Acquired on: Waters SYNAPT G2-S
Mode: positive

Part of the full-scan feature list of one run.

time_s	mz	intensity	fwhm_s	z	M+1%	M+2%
247	392.137	2.9e3	29	-	-	-
247	149.096	2.7e3	17	-	-	-
247	223.132	2.2e3	37	-	-	-
247	219.138	1.9e3	40	-	-	-
247	227.127	1.5e3	20	-	-	-
247	194.118	1.4e3	131	-	-	-
247	432.125	1.4e3	40	-	-	-
247	245.116	6.1e2	36	-	-	-
252	209.115	3.2e3	22	-	-	-
252	249.148	2.7e3	29	-	-	-
252	229.122	2.6e3	29	-	-	-
252	141.018	1.7e3	32	-	-	-
252	201.128	1.4e3	29	-	-	-
252	128.062	1.1e3	61	-	-	-
252	235.097	1.1e3	37	-	-	-
252	313.161	1.0e3	29	-	-	-
252	183.116	9.3e2	44	-	-	-
252	209.085	9.1e2	42	-	-	-
252	281.137	8.2e2	74	-	-	-
252	110.976	5.4e2	33	-	-	-
256	195.138	2.4e3	24	-	-	-
256	177.127	1.9e3	24	-	-	-
256	269.105	1.2e3	29	-	-	-
256	245.056	1.1e3	29	-	-	-
256	370.108	9.4e2	20	-	-	-
256	251.095	9.2e2	29	-	-	-
256	321.168	6.7e2	33	-	-	-
260	233.152	2.2e3	20	-	-	-
260	173.096	1.2e3	17	-	-	-
260	155.085	7.2e2	20	-	-	-
264	147.117	3.3e3	20	-	-	-
264	310.085	3.1e3	45	-	-	-
264	301.162	2.9e3	25	-	-	-
264	309.167	2.4e3	20	-	-	-
264	165.127	2.2e3	25	-	-	-
264	415.143	2.2e3	37	-	-	-
264	459.118	2.2e3	45	-	-	-
264	163.075	2.0e3	29	-	-	-
264	387.161	2.0e3	33	-	-	-
264	217.122	1.2e3	37	-	-	-
264	453.104	1.2e3	57	-	-	-
264	115.039	1.1e3	25	-	-	-
264	141.070	1.0e3	77	-	-	-
264	207.137	8.2e2	44	-	-	-
264	196.975	6.3e2	37	-	-	-
264	317.136	5.6e2	20	-	-	-
267	308.151	1.2e3	20	-	-	-
267	488.247	1.2e3	28	-	-	-
267	159.957	8.9e2	151	-	-	-
267	473.170	6.3e2	24	-	-	-
267	319.150	4.7e2	24	-	-	-
272	297.168	2.6e3	20	-	-	-
272	112.956	1.2e3	180	-	-	-
272	147.080	1.1e3	32	-	-	-
272	167.917	1.1e3	147	-	-	-
272	102.013	7.5e2	168	-	-	-
272	247.096	6.9e2	20	-	-	-
272	142.967	4.9e2	70	-	-	-
276	327.167	2.5e3	17	-	-	-
276	273.109	2.0e3	21	-	-	-
276	501.207	1.2e3	32	-	-	-
276	294.138	9.7e2	28	-	-	-
280	487.216	2.7e3	20	-	-	-
280	281.172	2.6e3	20	-	-	-
280	165.091	2.6e3	24	-	-	-
280	395.253	2.4e3	20	-	-	-
280	229.141	9.8e2	17	-	-	-
280	384.134	3.6e2	24	-	-	-
284	307.114	2.9e3	20	-	-	-
284	197.081	1.8e3	28	-	-	-
284	465.170	1.1e3	20	-	-	-
284	138.964	7.7e2	35	-	-	-
284	471.186	7.6e2	48	-	-	-
284	117.935	6.4e2	142	-	-	-
284	236.939	6.2e2	114	-	-	-
284	476.249	5.6e2	32	-	-	-
284	309.937	5.1e2	57	-	-	-
284	477.172	4.6e2	44	-	-	-
284	179.990	4.4e2	70	-	-	-
284	116.976	4.3e2	60	-	-	-
289	385.147	2.8e3	33	-	-	-
289	245.894	1.2e3	114	-	-	-
289	136.931	1.2e3	163	-	-	-
289	301.075	1.0e3	89	-	-	-
289	278.103	8.3e2	28	-	-	-
289	286.922	7.8e2	48	-	-	-
289	161.061	7.0e2	17	-	-	-
289	166.959	4.1e2	61	-	-	-
289	236.170	3.8e2	41	-	-	-
289	185.133	3.0e2	28	-	-	-
292	190.933	3.2e3	85	-	-	-
292	207.101	2.9e3	20	-	-	-
292	405.115	2.3e3	15	-	-	-
292	370.221	1.7e3	28	-	-	-
292	250.900	1.0e3	77	-	-	-
292	181.932	5.8e2	72	-	-	-
292	481.205	5.4e2	25	-	-	-
292	237.935	5.0e2	57	-	-	-
296	209.117	3.2e3	15	-	-	-
296	289.103	2.2e3	20	-	-	-
296	614.269	1.6e3	32	-	-	-
296	214.918	9.1e2	77	-	-	-
296	130.967	8.3e2	163	-	-	-
296	261.131	6.8e2	105	-	-	-
296	120.081	6.6e2	25	-	-	-
296	223.064	5.1e2	24	-	-	-
296	261.111	4.3e2	35	-	-	-
301	137.988	2.5e3	180	-	-	-
301	268.910	2.4e3	85	-	-	-
301	411.236	1.3e3	20	-	-	-
301	316.211	1.1e3	33	-	-	-
301	209.939	9.7e2	52	-	-	-
301	305.148	9.2e2	13	-	-	-
301	151.922	8.1e2	80	-	-	-
301	149.907	3.2e2	53	-	-	-
304	113.964	3.0e3	192	-	-	-
304	144.992	1.6e3	101	-	-	-
304	208.944	1.3e3	90	-	-	-
304	115.965	1.1e3	122	-	-	-
304	231.100	7.2e2	40	-	-	-
304	150.914	4.3e2	61	-	-	-
309	666.261	1.9e3	28	-	-	-
309	283.120	1.5e3	25	-	-	-
309	191.940	1.3e3	106	-	-	-
309	192.949	9.0e2	61	-	-	-
312	393.148	2.6e3	28	-	-	-
312	461.140	2.6e3	25	-	-	-
312	425.141	2.5e3	37	-	-	-
312	371.166	2.0e3	28	-	-	-
312	233.079	1.6e3	25	-	-	-
312	153.022	1.2e3	40	-	-	-
312	125.986	1.0e3	60	-	-	-
312	126.971	1.0e3	187	-	-	-
312	158.962	7.2e2	122	-	-	-
317	513.108	3.2e3	17	-	-	-
317	239.059	2.9e3	37	-	-	-
317	163.075	2.6e3	28	-	-	-
317	107.049	1.6e3	12	-	-	-
317	245.077	1.3e3	45	-	-	-
317	337.162	1.3e3	24	-	-	-
317	149.060	1.2e3	24	-	-	-
317	343.119	1.2e3	33	-	-	-
317	254.024	1.1e3	28	-	-	-
317	189.090	1.1e3	25	-	-	-
317	201.956	7.9e2	85	-	-	-
317	227.883	3.9e2	57	-	-	-
321	115.054	2.6e3	17	-	-	-
321	473.197	1.6e3	17	-	-	-
321	225.146	1.4e3	12	-	-	-
321	209.050	1.2e3	20	-	-	-
321	196.097	6.6e2	37	-	-	-
321	331.208	5.1e2	24	-	-	-
324	477.171	1.8e3	12	-	-	-
324	218.928	8.2e2	89	-	-	-
324	181.073	6.5e2	60	-	-	-
324	114.971	5.4e2	68	-	-	-
329	559.212	3.1e3	20	-	-	-
329	195.912	2.7e3	90	-	-	-
329	108.081	8.1e2	37	-	-	-
329	181.104	7.1e2	20	-	-	-
329	433.195	7.0e2	20	-	-	-
329	141.959	4.6e2	73	-	-	-
332	245.165	7.0e2	41	-	-	-
337	217.105	9.9e2	163	-	-	-
337	527.150	7.7e2	20	-	-	-
341	214.986	2.3e3	66	-	-	-
341	473.233	1.3e3	16	-	-	-
341	415.156	8.0e2	33	-	-	-
345	261.109	3.3e3	20	-	-	-
345	239.127	2.4e3	20	-	-	-
345	309.186	1.3e3	41	-	-	-
345	391.135	7.8e2	32	-	-	-
349	596.189	3.1e3	29	-	-	-
349	209.116	1.9e3	45	-	-	-
349	327.167	1.6e3	37	-	-	-
349	383.131	9.0e2	24	-	-	-
353	217.123	3.3e3	41	-	-	-
353	530.248	2.5e3	21	-	-	-
353	571.310	2.1e3	20	-	-	-
353	151.076	2.1e3	76	-	-	-
353	247.133	1.7e3	38	-	-	-
353	485.167	1.6e3	33	-	-	-
353	161.060	1.5e3	33	-	-	-
353	481.201	1.4e3	20	-	-	-
353	211.132	1.0e3	29	-	-	-
353	126.091	8.6e2	32	-	-	-
358	201.127	1.9e3	59	-	-	-
358	196.976	1.3e3	46	-	-	-
361	105.070	3.1e3	62	-	-	-
361	401.177	2.8e3	17	-	-	-
361	168.102	2.1e3	50	-	-	-
361	506.200	1.7e3	26	-	-	-
361	471.155	1.5e3	21	-	-	-
361	308.150	9.7e2	29	-	-	-
366	397.255	3.3e3	42	-	-	-
366	117.070	3.2e3	38	-	-	-
366	161.096	3.0e3	42	-	-	-
366	500.151	2.8e3	33	-	-	-
366	129.069	2.6e3	59	-	-	-
366	447.161	2.1e3	38	-	-	-
366	133.064	1.7e3	24	-	-	-
370	189.090	3.1e3	29	-	-	-
370	233.153	2.8e3	46	-	-	-
370	483.146	2.4e3	42	-	-	-
370	297.221	1.9e3	38	-	-	-
370	227.143	1.6e3	45	-	-	-
370	181.104	1.3e3	59	-	-	-
370	325.143	1.3e3	36	-	-	-
375	433.146	3.0e3	33	-	-	-
375	149.133	2.7e3	79	-	-	-
375	549.231	2.6e3	34	-	-	-
375	203.143	2.0e3	88	-	-	-
375	135.081	1.8e3	71	-	-	-
375	165.070	1.8e3	41	-	-	-
375	379.173	1.6e3	34	-	-	-
378	285.182	3.2e3	36	-	-	-
378	172.976	3.2e3	38	-	-	-
378	232.997	3.0e3	34	-	-	-
378	514.264	2.8e3	33	-	-	-
378	189.055	2.5e3	33	-	-	-
378	555.276	2.5e3	24	-	-	-
378	512.250	2.5e3	29	-	-	-
378	157.101	2.4e3	66	-	-	-
378	325.199	2.4e3	71	-	-	-
378	197.133	2.3e3	24	-	-	-
378	291.157	1.9e3	54	-	-	-
378	155.086	1.4e3	55	-	-	-
378	351.179	1.3e3	17	-	-	-
382	427.192	2.9e3	29	-	-	-
382	735.357	2.2e3	26	-	-	-
382	499.215	2.1e3	75	-	-	-
382	309.167	1.9e3	92	-	-	-
382	389.194	1.8e3	50	-	-	-
382	367.209	1.5e3	67	-	-	-
382	509.233	1.5e3	21	-	-	-
382	423.198	1.5e3	29	-	-	-
382	287.163	1.4e3	55	-	-	-
382	251.163	1.1e3	76	-	-	-
387	335.184	3.4e3	34	-	-	-
387	397.183	3.3e3	21	-	-	-
387	221.154	2.8e3	71	-	-	-
387	303.157	2.6e3	45	-	-	-
387	411.234	2.5e3	42	-	-	-
387	147.080	2.5e3	46	-	-	-
387	130.050	2.5e3	59	-	-	-
387	205.122	2.2e3	26	-	-	-
387	219.138	2.2e3	34	-	-	-
387	391.208	2.1e3	67	-	-	-
387	177.164	2.1e3	33	-	-	-
387	577.334	2.1e3	38	-	-	-
387	509.271	2.1e3	62	-	-	-
387	485.233	2.1e3	38	-	-	-
387	211.148	2.0e3	59	-	-	-
387	249.147	1.9e3	50	-	-	-
387	333.168	1.9e3	54	-	-	-
387	187.112	1.7e3	38	-	-	-
387	307.152	1.7e3	63	-	-	-
387	557.290	1.7e3	41	-	-	-
387	351.214	1.6e3	63	-	-	-
387	163.112	1.5e3	59	-	-	-
387	551.245	1.4e3	33	-	-	-
387	399.163	1.2e3	62	-	-	-
387	181.086	1.0e3	38	-	-	-
391	535.250	3.2e3	70	-	-	-
391	143.086	2.9e3	38	-	-	-
391	299.236	2.9e3	38	-	-	-
391	531.220	2.5e3	33	-	-	-
391	128.062	2.3e3	71	-	-	-
391	173.133	2.1e3	84	-	-	-
391	337.162	2.1e3	51	-	-	-
391	189.127	1.8e3	59	-	-	-
391	185.133	1.7e3	71	-	-	-
391	358.202	1.5e3	24	-	-	-
395	331.189	3.2e3	17	-	-	-
395	189.164	2.9e3	46	-	-	-
395	339.177	2.9e3	46	-	-	-
395	183.118	2.5e3	62	-	-	-
395	249.185	2.5e3	79	-	-	-
395	277.216	1.6e3	38	-	-	-
399	367.173	3.4e3	29	-	-	-
399	429.209	2.8e3	17	-	-	-
399	119.086	2.4e3	83	-	-	-
399	319.151	2.3e3	50	-	-	-
399	204.087	1.8e3	46	-	-	-
399	333.205	1.1e3	65	-	-	-
404	175.112	3.3e3	16	-	-	-
404	147.117	3.2e3	59	-	-	-
404	493.204	2.9e3	12	-	-	-
404	467.188	2.9e3	84	-	-	-
404	118.065	2.4e3	72	-	-	-
404	301.142	2.1e3	26	-	-	-
404	512.188	1.9e3	34	-	-	-
404	543.315	1.6e3	43	-	-	-
404	345.169	1.4e3	58	-	-	-
404	305.172	1.4e3	50	-	-	-
404	363.214	1.3e3	21	-	-	-
404	277.178	1.3e3	55	-	-	-
404	507.217	1.1e3	62	-	-	-
408	169.103	3.2e3	24	-	-	-
408	353.194	3.0e3	34	-	-	-
408	273.185	2.3e3	45	-	-	-
408	379.209	2.2e3	26	-	-	-
408	425.214	2.1e3	50	-	-	-
408	421.219	2.0e3	50	-	-	-
408	419.204	1.9e3	21	-	-	-
408	563.353	1.9e3	50	-	-	-
408	521.232	1.9e3	26	-	-	-
408	545.343	1.9e3	29	-	-	-
408	261.184	1.7e3	34	-	-	-
408	303.195	1.5e3	43	-	-	-
408	525.264	1.4e3	41	-	-	-
411	419.240	3.3e3	46	-	-	-
411	539.280	3.1e3	29	-	-	-
411	317.173	3.0e3	33	-	-	-
411	409.219	3.0e3	62	-	-	-
411	299.199	3.0e3	38	-	-	-
411	179.143	2.9e3	17	-	-	-
411	377.229	2.8e3	43	-	-	-
411	175.148	2.6e3	84	-	-	-
411	469.240	2.4e3	44	-	-	-
411	137.133	2.4e3	29	-	-	-
411	141.070	2.3e3	84	-	-	-
411	207.174	2.0e3	29	-	-	-
411	541.297	2.0e3	29	-	-	-
411	427.230	2.0e3	46	-	-	-
411	347.183	1.8e3	43	-	-	-
411	547.359	1.5e3	34	-	-	-
411	279.093	1.4e3	95	-	-	-
411	512.255	8.4e2	45	-	-	-
416	365.194	2.8e3	67	-	-	-
416	309.205	2.6e3	29	-	-	-
416	381.315	1.9e3	38	-	-	-
416	416.246	1.4e3	33	-	-	-
416	375.213	1.3e3	74	-	-	-
416	445.223	1.1e3	16	-	-	-
416	373.198	1.0e3	33	-	-	-
420	199.148	3.1e3	63	-	-	-
420	563.281	3.0e3	38	-	-	-
420	567.274	2.7e3	17	-	-	-
420	457.241	2.3e3	24	-	-	-
420	467.224	2.0e3	41	-	-	-
420	259.170	1.6e3	41	-	-	-
420	337.199	1.5e3	38	-	-	-
420	405.262	1.3e3	34	-	-	-
425	537.266	2.3e3	63	-	-	-
425	252.159	2.0e3	20	-	-	-
425	163.148	1.9e3	75	-	-	-
425	481.239	8.3e2	25	-	-	-
428	556.230	3.0e3	12	-	-	-
428	321.257	2.8e3	22	-	-	-
428	229.195	9.8e2	37	-	-	-
428	527.316	5.6e2	44	-	-	-
428	113.964	5.4e2	37	-	-	-
433	513.208	3.2e3	25	-	-	-
433	439.230	1.7e3	46	-	-	-
433	525.302	9.5e2	29	-	-	-
433	413.213	8.2e2	20	-	-	-
433	527.245	6.9e2	24	-	-	-
437	633.357	1.9e3	20	-	-	-
437	297.185	1.7e3	29	-	-	-
437	383.165	1.7e3	20	-	-	-
437	315.195	7.4e2	33	-	-	-
440	395.165	2.1e3	29	-	-	-
440	441.185	1.8e3	15	-	-	-
440	100.957	1.4e3	105	-	-	-
440	383.330	1.4e3	24	-	-	-
440	407.202	1.0e3	20	-	-	-
440	515.220	9.7e2	17	-	-	-
440	299.199	7.0e2	24	-	-	-
440	517.240	6.6e2	25	-	-	-
440	345.203	3.9e2	40	-	-	-
445	507.255	2.4e3	17	-	-	-
445	140.068	1.6e3	157	-	-	-
445	479.264	9.5e2	17	-	-	-
445	117.959	6.8e2	60	-	-	-
445	497.215	3.8e2	28	-	-	-
445	409.218	3.6e2	28	-	-	-
448	149.024	1.7e3	25	-	-	-
448	301.141	1.6e3	17	-	-	-
448	275.161	6.6e2	12	-	-	-
448	347.222	5.5e2	25	-	-	-
453	537.302	3.2e3	21	1	33	-
453	463.229	2.3e3	21	-	-	-
453	421.182	7.5e2	13	-	-	-
453	191.106	3.9e2	41	-	-	-
457	489.244	2.8e3	24	-	-	-
457	350.253	2.8e3	20	-	-	-
457	251.127	2.6e3	28	-	-	-
457	329.172	1.3e3	24	-	-	-
457	403.207	1.3e3	20	-	-	-
457	497.268	9.1e2	24	-	-	-
462	367.209	2.3e3	28	-	-	-
462	219.174	1.7e3	24	-	-	-
462	535.286	1.0e3	23	-	-	-
462	317.137	5.6e2	28	-	-	-
462	218.158	2.8e2	20	-	-	-
465	272.295	1.9e3	20	-	-	-
465	443.201	1.9e3	23	-	-	-
465	141.984	1.2e3	102	-	-	-
468	288.921	5.8e2	36	-	-	-
